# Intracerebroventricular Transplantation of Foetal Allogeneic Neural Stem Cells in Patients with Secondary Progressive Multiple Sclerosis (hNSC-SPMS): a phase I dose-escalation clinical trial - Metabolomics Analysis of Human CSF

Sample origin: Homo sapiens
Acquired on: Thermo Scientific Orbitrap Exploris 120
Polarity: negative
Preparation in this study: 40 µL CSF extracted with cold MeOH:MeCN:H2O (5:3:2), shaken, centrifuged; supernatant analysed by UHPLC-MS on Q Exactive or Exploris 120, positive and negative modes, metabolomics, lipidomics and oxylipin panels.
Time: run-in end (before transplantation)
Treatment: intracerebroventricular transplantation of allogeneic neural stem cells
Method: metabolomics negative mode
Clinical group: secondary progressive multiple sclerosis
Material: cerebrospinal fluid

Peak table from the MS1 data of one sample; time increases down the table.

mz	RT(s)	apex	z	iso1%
202.026	76	8.3e5	-	-
343.037	76	1.4e5	-	-
236.992	77	2.7e5	1	14
98.025	77	1.6e5	-	-
115.051	77	8.8e4	-	-
161.013	77	8.4e4	-	-
222.977	77	1.5e5	-	-
272.995	77	1.0e5	-	-
163.840	77	8.2e4	-	-
172.994	78	1.1e6	-	-
203.030	78	1.7e5	1	8
329.022	78	1.4e5	-	-
287.011	78	2.0e5	-	-
301.027	78	1.9e5	-	-
184.010	78	6.8e4	-	-
162.965	78	6.7e4	-	-
124.040	79	7.4e4	-	-
91.022	79	8.0e4	-	-
96.960	80	1.7e5	-	-
158.979	81	1.2e5	-	-
134.895	81	1.4e5	-	-
103.040	82	2.3e5	-	-
98.025	82	1.7e5	-	-
91.022	82	7.3e4	-	-
96.960	82	1.9e5	-	-
124.040	82	7.2e4	-	-
91.022	83	7.7e4	-	-
74.025	83	1.9e5	-	-
96.960	84	1.7e5	-	-
96.960	86	1.7e5	-	-
91.022	86	7.6e4	-	-
126.965	87	4.7e5	-	-
98.025	87	1.6e5	-	-
96.960	88	1.9e5	-	-
99.009	88	9.2e4	-	-
124.040	88	6.7e4	-	-
202.987	89	5.8e5	-	-
74.025	89	1.7e5	-	-
174.992	90	2.1e5	-	-
91.022	90	7.2e4	-	-
98.025	92	1.5e5	-	-
103.040	92	2.4e5	-	-
91.022	92	7.1e4	-	-
134.895	94	1.7e5	-	-
75.009	95	2.2e5	-	-
160.977	95	8.9e4	-	-
74.025	100	1.7e5	-	-
158.979	100	1.0e5	-	-
98.025	101	1.7e5	-	-
240.982	104	8.6e4	-	-
121.030	105	7.9e4	-	-
254.997	105	1.8e5	1	14
188.013	105	1.7e5	-	-
172.994	105	9.9e5	1	14
134.047	105	1.8e5	-	-
158.979	105	1.6e5	1	18
126.965	105	4.7e5	-	-
174.955	105	1.3e5	-	-
177.968	106	2.9e5	-	-
221.958	106	2.4e5	-	-
241.083	106	1.0e5	-	-
344.999	106	9.2e4	1	19
359.015	106	7.2e4	-	-
270.975	106	7.0e4	-	-
202.987	106	1.4e6	-	-
188.972	106	4.8e5	1	5
220.960	106	2.1e5	-	-
247.119	106	1.7e5	-	-
284.991	106	1.1e5	-	-
299.006	106	1.0e5	-	-
236.977	106	6.8e4	-	-
234.976	106	1.1e6	-	-
106.041	106	8.2e4	-	-
126.905	107	1.9e5	-	-
151.043	107	1.5e5	-	-
100.934	107	1.2e5	-	-
201.113	107	1.1e5	-	-
271.070	107	1.6e5	-	-
101.061	107	7.9e4	-	-
331.079	107	7.9e4	-	-
175.098	107	7.7e4	-	-
345.094	107	7.3e4	-	-
85.030	107	1.8e5	-	-
176.970	107	8.5e4	-	-
203.991	107	8.0e4	-	-
222.956	107	7.8e4	-	-
199.098	107	7.3e4	-	-
185.028	107	2.6e5	-	-
163.840	107	1.1e5	-	-
165.837	107	1.0e5	-	-
235.974	108	9.4e5	-	-
157.087	108	4.5e5	1	8
236.971	108	4.2e5	1	8
261.134	108	2.6e5	-	-
151.040	108	8.7e4	-	-
207.012	108	2.7e5	-	-
171.048	108	1.3e5	-	-
167.020	108	1.2e6	-	-
183.005	108	8.3e5	-	-
178.067	108	3.2e5	-	-
227.041	108	1.9e5	-	-
213.026	108	1.8e5	-	-
149.010	108	1.5e5	-	-
168.020	108	1.2e5	-	-
176.950	108	7.7e4	-	-
182.010	108	7.6e4	-	-
357.141	108	7.3e4	-	-
168.989	108	8.6e5	-	-
159.103	108	4.2e5	-	-
212.979	108	4.0e5	-	-
185.075	108	3.9e5	-	-
215.129	108	3.1e5	-	-
287.150	108	1.7e5	-	-
169.087	108	1.4e5	-	-
165.056	108	1.3e5	-	-
221.082	109	1.5e6	-	-
183.103	109	4.0e5	1	12
381.203	109	1.0e5	-	-
275.150	109	9.6e4	-	-
213.113	109	9.1e4	-	-
214.145	109	9.0e5	-	-
192.083	109	2.7e5	-	-
162.020	109	8.6e4	-	-
417.213	109	1.9e5	-	-
239.129	109	1.3e5	-	-
269.140	109	1.1e5	-	-
199.090	109	1.1e5	-	-
257.139	109	1.0e5	-	-
252.106	109	1.0e5	-	-
211.098	109	6.9e4	-	-
236.096	110	5.7e5	-	-
148.040	110	5.5e5	-	-
301.166	110	4.4e5	-	-
245.139	110	2.5e5	-	-
241.574	110	2.2e5	-	-
280.992	110	1.5e5	-	-
193.090	110	8.1e4	-	-
225.008	110	9.2e5	-	-
253.145	110	7.7e5	-	-
229.145	110	5.8e5	1	12
173.118	110	4.0e5	1	11
115.076	110	3.7e5	-	-
278.995	110	3.2e5	-	-
149.061	110	2.9e5	-	-
289.166	110	1.8e5	-	-
359.171	110	1.8e5	-	-
226.007	110	1.7e5	-	-
247.072	110	1.2e5	-	-
345.155	110	9.9e4	-	-
299.186	110	7.4e4	-	-
431.229	110	8.0e5	-	-
497.167	110	5.0e5	-	-
249.078	110	4.4e5	-	-
519.149	110	1.3e5	-	-
281.143	110	8.7e4	-	-
255.088	110	6.3e5	2	25
162.046	110	3.0e5	-	-
241.144	110	2.4e5	-	-
180.056	110	2.3e5	-	-
225.113	110	1.9e5	-	-
163.025	110	1.7e5	-	-
225.062	110	1.7e5	-	-
207.051	110	1.3e5	-	-
207.103	110	1.2e5	-	-
215.033	110	1.2e5	-	-
197.118	110	8.9e4	-	-
294.065	110	8.5e4	-	-
235.101	110	7.7e4	-	-
275.114	110	7.0e4	-	-
209.085	111	2.7e5	-	-
157.069	111	1.4e5	-	-
279.127	111	1.1e5	-	-
303.145	111	1.0e5	-	-
219.088	111	9.6e4	-	-
237.044	111	8.7e4	-	-
262.096	111	7.4e4	-	-
149.024	111	7.4e4	-	-
285.134	111	7.3e5	1	21
167.020	111	6.7e5	-	-
230.140	111	4.8e5	-	-
216.124	111	2.9e5	-	-
170.119	111	2.3e5	-	-
175.080	111	2.1e5	-	-
229.038	111	1.8e5	-	-
185.082	111	1.4e5	-	-
209.082	111	1.1e5	-	-
307.053	111	1.1e5	-	-
93.001	111	1.0e5	-	-
321.068	111	9.6e4	-	-
94.981	111	9.0e4	-	-
87.045	111	6.8e4	-	-
300.048	111	9.1e4	-	-
289.129	111	7.6e4	-	-
177.095	111	7.4e4	-	-
243.160	111	1.3e6	1	16
194.906	111	2.2e5	-	-
211.061	111	1.4e5	-	-
91.022	111	1.0e5	-	-
249.153	112	2.6e5	-	-
377.022	112	2.0e5	1	23
